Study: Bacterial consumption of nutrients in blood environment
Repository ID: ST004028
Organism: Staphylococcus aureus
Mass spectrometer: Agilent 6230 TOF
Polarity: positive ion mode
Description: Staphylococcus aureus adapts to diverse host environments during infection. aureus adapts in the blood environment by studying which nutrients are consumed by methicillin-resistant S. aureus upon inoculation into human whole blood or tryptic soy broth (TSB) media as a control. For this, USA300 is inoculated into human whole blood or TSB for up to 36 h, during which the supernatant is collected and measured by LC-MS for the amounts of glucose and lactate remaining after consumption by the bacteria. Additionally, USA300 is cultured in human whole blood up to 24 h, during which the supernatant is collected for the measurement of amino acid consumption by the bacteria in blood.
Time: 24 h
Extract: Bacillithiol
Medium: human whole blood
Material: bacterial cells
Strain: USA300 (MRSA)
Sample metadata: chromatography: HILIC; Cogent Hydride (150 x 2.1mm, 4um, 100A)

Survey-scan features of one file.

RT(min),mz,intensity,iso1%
8.70,226.092,2.7e4,14
8.70,445.302,1.1e4,-
8.70,214.075,8.0e3,-
8.72,189.135,1.1e4,-
8.72,430.255,9.8e3,-
8.75,176.017,2.4e4,-
8.75,374.817,2.4e4,-
8.75,120.108,7.7e3,-
8.77,442.804,2.3e4,-
8.77,188.201,1.1e4,-
8.77,376.816,9.0e3,-
8.79,533.351,8.1e3,-
8.80,198.106,1.8e4,-
8.80,299.146,8.6e3,-
8.85,163.093,3.8e4,-
8.85,346.242,2.5e4,20
8.85,263.202,2.5e4,-
8.85,277.220,2.4e4,-
8.85,240.011,2.4e4,-
8.85,181.103,2.3e4,-
8.85,112.056,2.0e4,-
8.85,224.037,1.5e4,-
8.85,258.193,1.4e4,-
8.85,235.172,1.3e4,-
8.85,176.146,1.1e4,-
8.89,58.068,9.0e3,-
8.89,323.973,8.6e3,-
8.89,279.200,8.0e3,-
8.89,357.092,7.9e3,-
8.90,218.159,8.0e3,-
8.92,358.234,2.3e4,-
8.92,112.891,1.6e4,-
8.92,258.898,1.5e4,-
8.92,226.083,1.4e4,-
8.92,426.822,1.2e4,-
8.92,108.944,9.2e3,-
8.92,360.833,8.3e3,-
8.94,358.242,2.5e4,-
8.94,778.642,8.8e3,-
8.95,274.872,5.0e4,-
8.95,374.809,2.4e4,-
8.95,484.257,1.9e4,-
8.95,489.211,1.3e4,-
8.95,321.134,9.4e3,-
8.95,448.255,8.0e3,-
8.97,458.778,1.7e4,-
8.97,626.697,7.8e3,-
8.99,292.854,1.9e4,-
8.99,373.255,1.2e4,-
9.00,208.882,2.4e4,-
9.00,203.138,2.2e4,-
9.00,104.102,2.0e4,-
9.00,458.770,1.7e4,-
9.00,65.015,1.5e4,-
9.00,610.724,1.4e4,-
9.00,276.871,1.2e4,-
9.00,510.783,1.1e4,-
9.02,267.119,5.0e4,16
9.02,203.147,2.0e4,-
9.02,528.762,8.5e3,-
9.02,460.777,8.1e3,-
9.04,208.891,2.5e4,-
9.05,292.845,1.9e4,-
9.05,542.737,1.2e4,-
9.05,445.293,1.1e4,-
9.05,354.226,8.2e3,-
9.07,526.769,1.7e4,-
9.07,178.137,1.5e4,-
9.07,444.803,8.7e3,-
9.09,567.287,1.3e4,-
9.10,131.113,3.6e4,-
9.10,353.222,3.3e4,-
9.10,483.313,3.0e4,61
9.10,186.219,2.2e4,-
9.10,294.206,2.2e4,-
9.10,526.764,1.8e4,-
9.10,127.011,1.6e4,-
9.10,575.263,1.5e4,58
9.10,82.986,1.5e4,-
9.10,516.244,1.4e4,-
9.10,269.103,1.2e4,-
9.10,401.267,1.2e4,-
9.10,262.179,1.2e4,-
9.10,534.783,1.0e4,-
9.10,493.303,9.5e3,-
9.10,83.055,8.6e3,-
9.10,460.769,8.6e3,-
9.10,192.051,8.3e3,-
9.10,154.095,8.3e3,-
9.12,281.122,9.6e3,-
9.14,164.989,3.4e4,-
9.14,400.124,3.3e4,-
9.14,171.182,2.7e4,-
9.14,459.309,2.6e4,32
9.14,473.103,1.7e4,-
9.14,417.040,1.7e4,-
9.14,525.295,1.6e4,62
9.14,163.948,1.6e4,-
9.14,401.122,1.6e4,-
9.14,277.105,1.4e4,-
9.14,280.116,1.4e4,-
9.14,179.093,1.4e4,-
9.14,150.124,1.3e4,-
9.14,90.087,1.2e4,-
9.14,447.140,1.2e4,-
9.14,422.302,1.1e4,-
9.14,554.372,1.1e4,-
9.14,328.284,1.0e4,-
9.14,473.324,9.5e3,-
9.14,116.110,9.4e3,-
9.14,444.794,9.2e3,-
9.14,180.964,8.7e3,-
9.14,357.240,7.8e3,-
9.14,472.323,7.7e3,50
9.15,694.683,1.1e4,-
9.15,100.011,8.5e3,-
9.19,140.026,3.6e4,-
9.19,368.240,2.7e4,-
9.19,471.105,2.6e4,-
9.19,575.491,1.7e4,-
9.19,77.075,1.7e4,-
9.19,134.114,1.2e4,-
9.19,87.050,1.2e4,-
9.19,75.040,1.1e4,-
9.19,281.111,9.8e3,-
9.19,405.109,9.6e3,-
9.19,497.256,8.2e3,-
9.20,401.276,1.2e4,-
9.22,243.169,1.8e4,-
9.22,277.115,1.5e4,-
9.22,280.127,1.3e4,-
9.22,363.082,8.9e3,-
9.25,284.039,2.8e4,-
9.25,141.000,1.0e4,-
9.27,203.154,1.4e4,-
9.28,170.065,1.5e4,-
9.28,385.282,8.3e3,-
9.30,397.263,3.3e4,25
9.30,517.261,8.3e3,-
9.33,184.091,3.5e4,-
9.33,517.355,7.8e3,-
9.35,196.082,1.3e4,-
9.38,484.271,3.3e4,-
9.38,430.260,8.9e3,-
9.40,525.303,2.8e4,57
9.40,202.152,1.9e4,-
9.40,575.270,1.6e4,70
9.40,927.659,1.2e4,58
9.40,946.629,9.7e3,-
9.40,416.054,7.8e3,-
9.42,567.286,1.5e4,60
9.42,472.332,1.5e4,49
9.43,141.036,7.9e3,-
9.47,321.144,9.5e3,-
9.48,415.051,3.1e4,-
9.48,547.367,1.5e4,-
9.48,435.203,7.8e3,-
9.50,371.251,3.3e4,23
9.50,198.087,2.3e4,-
9.50,442.796,1.8e4,-
9.50,163.948,1.3e4,-
9.50,192.051,8.9e3,-
9.52,233.087,1.9e4,-
9.52,154.105,1.0e4,-
9.52,365.171,9.6e3,-
9.52,472.117,7.7e3,-
9.53,274.872,4.7e4,-
9.53,140.027,4.2e4,-
9.53,131.113,4.1e4,-
9.53,139.031,3.6e4,-
9.53,510.784,1.1e4,-
9.53,321.136,9.4e3,-
9.53,192.908,9.2e3,-
9.53,354.226,8.7e3,-
9.53,100.002,8.4e3,-
9.53,158.039,7.7e3,-
9.55,131.122,4.2e4,-
9.55,198.098,2.2e4,-
9.55,157.054,1.8e4,-
9.55,372.264,8.7e3,-
9.57,505.193,7.8e3,-
9.58,235.118,4.6e4,16
9.58,415.043,3.1e4,-
9.58,459.309,2.4e4,-
9.58,473.103,1.9e4,-
9.58,233.078,1.8e4,-
9.58,516.244,1.7e4,-
9.58,275.075,1.4e4,-
9.58,426.822,1.4e4,-
9.58,154.095,1.0e4,-
9.58,311.127,1.0e4,-
9.58,231.101,8.4e3,-
9.58,482.288,8.1e3,-
9.60,266.164,8.7e3,-
9.60,231.110,8.5e3,-
9.60,357.249,8.1e3,-
9.62,148.130,2.1e4,-
9.62,192.061,9.6e3,-
9.63,471.106,2.8e4,-
9.63,194.116,2.5e4,-
9.63,274.078,2.4e4,-
9.63,399.284,2.3e4,29
9.63,157.043,1.8e4,-
9.63,503.335,1.8e4,-
9.63,150.124,1.7e4,-
9.63,127.011,1.6e4,-
9.63,257.101,1.4e4,-
9.63,357.240,8.2e3,-
9.63,141.028,8.1e3,-
9.65,140.036,4.3e4,-
9.65,123.018,3.1e4,-
9.65,575.496,2.1e4,42
9.65,257.111,1.5e4,-
9.65,155.132,1.3e4,-
9.65,497.264,1.1e4,-
9.65,311.137,1.0e4,-
9.67,189.050,5.0e4,-
9.67,164.989,3.9e4,-
9.67,123.009,3.1e4,-
9.67,87.049,2.1e4,-
9.67,405.108,1.4e4,-
9.67,168.099,1.3e4,-
9.67,401.268,1.1e4,-
9.67,591.388,1.1e4,-
9.67,146.976,1.1e4,-
9.67,438.378,8.2e3,-
9.68,189.060,4.9e4,-
9.68,168.109,1.4e4,-
9.68,113.004,1.2e4,-
9.70,178.131,3.3e4,-
9.70,405.118,1.4e4,-
9.70,769.156,1.0e4,-
9.72,400.124,3.4e4,-
9.72,178.121,3.3e4,-
9.72,112.891,1.8e4,-
9.72,422.302,1.7e4,-
9.72,69.041,1.7e4,-
9.72,554.372,1.4e4,-
9.72,547.361,1.3e4,-
9.72,424.289,9.4e3,-
9.72,409.185,8.5e3,-
9.73,87.058,1.8e4,-
9.73,422.312,1.7e4,-
9.73,256.179,8.4e3,-
9.75,424.296,9.5e3,-
9.75,430.261,8.8e3,-
9.75,576.500,8.6e3,-
9.77,258.898,2.3e4,-
9.77,447.140,1.8e4,-
9.77,497.257,1.0e4,-
9.77,266.153,9.0e3,-
9.78,553.374,4.0e4,39
9.78,447.149,1.8e4,-
9.78,453.217,9.3e3,-
9.78,295.217,8.3e3,-
9.80,400.132,3.5e4,-
9.82,271.180,3.2e4,-
9.82,482.308,1.4e4,-
9.82,328.284,1.2e4,-
9.82,445.293,9.8e3,-
9.82,494.810,9.1e3,-
9.82,114.888,8.9e3,-
9.83,112.900,1.9e4,-
9.83,269.112,1.8e4,-
9.83,251.144,1.2e4,-
9.85,77.075,2.8e4,-
9.85,294.206,2.3e4,-
9.85,144.978,1.9e4,-
9.85,108.076,1.6e4,-
9.85,116.109,1.4e4,-
9.85,173.072,1.2e4,-
9.85,278.210,1.1e4,-
9.85,825.219,1.1e4,-
9.85,410.848,8.5e3,-
9.85,181.104,8.0e3,-
9.87,133.138,1.3e4,-
9.92,124.087,2.3e4,-
9.92,173.038,1.7e4,-
9.92,129.108,1.3e4,-
9.92,73.075,8.7e3,-
9.93,264.853,8.5e3,-
9.95,226.168,7.7e3,-
9.97,278.220,1.6e4,-
9.97,137.079,1.1e4,-
9.97,114.897,8.7e3,-
9.98,106.086,3.0e4,-
9.98,84.915,1.6e4,-
9.98,143.125,1.1e4,-
9.98,429.316,9.6e3,-
9.98,158.972,8.5e3,-
10.07,125.942,8.3e3,-
10.10,258.906,2.4e4,-
10.13,197.121,1.3e4,-
10.13,410.857,1.0e4,-
10.15,435.203,9.0e3,-
10.15,482.410,7.8e3,-
10.18,484.261,3.7e4,-
10.18,116.116,1.8e4,-
10.20,279.119,4.4e4,-
10.20,152.121,2.0e4,-
10.20,133.134,1.4e4,-
10.22,242.933,1.2e4,-
10.22,61.046,1.2e4,-
10.22,111.052,1.2e4,-
10.22,326.895,1.1e4,-
10.22,263.152,9.7e3,-
10.22,96.926,8.6e3,-
10.25,140.082,4.3e4,-
10.25,132.007,3.9e4,-
10.25,258.910,2.2e4,-
10.25,73.073,1.1e4,-
10.27,149.023,1.7e4,-
10.27,263.143,8.9e3,-
10.27,61.085,8.7e3,-
10.28,162.083,5.2e4,-
10.28,106.082,3.6e4,-
10.30,133.094,2.1e4,-
10.30,158.162,8.2e3,-
10.32,90.980,5.0e4,-
10.32,394.251,7.9e3,-
10.33,344.259,2.5e4,-
10.33,173.035,2.3e4,-
10.33,111.050,1.0e4,-
10.33,336.112,9.5e3,-
10.35,82.037,4.8e4,-
10.35,294.217,2.4e4,-
10.35,186.230,2.2e4,-
10.35,129.108,1.7e4,-
10.35,107.114,1.2e4,-
10.37,243.186,3.0e4,16
10.37,321.204,1.3e4,-
10.37,61.083,9.1e3,-
10.38,243.191,3.0e4,-
10.38,90.096,1.6e4,-
10.40,770.994,7.9e3,-
10.42,749.012,8.7e3,39
10.42,430.253,8.4e3,-
10.42,755.020,8.4e3,-
10.43,711.060,2.1e4,-
10.43,733.038,1.3e4,34
10.43,674.103,1.3e4,-
10.43,727.030,7.9e3,-
10.47,689.074,2.2e4,29
10.47,458.387,8.0e3,-
10.48,673.100,4.6e4,-
10.50,147.103,1.9e4,-
10.50,675.099,1.1e4,27
10.53,162.085,4.2e4,-
10.57,298.138,1.3e4,-
10.58,257.108,4.0e4,14
10.58,298.134,1.3e4,-
10.62,465.057,8.3e3,-
10.63,427.102,5.3e4,19
10.63,214.057,4.7e4,18
10.63,278.579,8.7e3,-
10.63,229.158,7.8e3,-
10.67,636.148,4.7e4,-
10.68,186.063,1.4e4,-
10.70,225.103,1.5e4,-
10.73,637.145,2.6e4,-
10.75,277.118,9.5e3,-
10.77,189.057,3.3e4,-
10.77,233.084,1.1e4,-
10.77,405.116,1.1e4,-
10.77,326.066,8.3e3,-
10.78,224.086,9.8e3,-
10.78,447.147,9.2e3,-
10.78,277.126,8.6e3,-
10.78,155.128,8.4e3,-
10.78,430.255,8.3e3,-
10.80,657.127,3.6e4,28
10.80,695.082,2.7e4,26
10.80,679.108,1.5e4,27
10.82,156.050,2.6e4,-
10.82,265.182,1.5e4,-
10.82,717.063,1.4e4,34
10.82,304.088,1.2e4,-
10.82,200.072,9.9e3,-
10.83,137.074,1.8e4,-
10.83,755.019,8.7e3,34
10.85,143.151,1.2e4,-
10.85,217.110,1.1e4,-
10.85,305.164,8.0e3,-
10.95,130.094,8.6e3,-
10.97,326.894,1.1e4,-
10.97,201.051,9.2e3,-
10.98,157.053,1.1e4,-
10.98,112.898,8.9e3,-
10.98,124.925,8.6e3,-
10.98,274.880,8.3e3,-
10.98,136.117,7.8e3,-
11.05,61.083,1.2e4,-
11.07,259.092,1.1e4,-
11.08,190.917,2.0e4,-
11.08,258.906,1.8e4,-
11.08,146.984,1.2e4,-
11.10,242.931,2.3e4,-
11.10,253.219,1.8e4,-
11.10,221.190,7.8e3,-
11.12,322.202,1.5e4,-
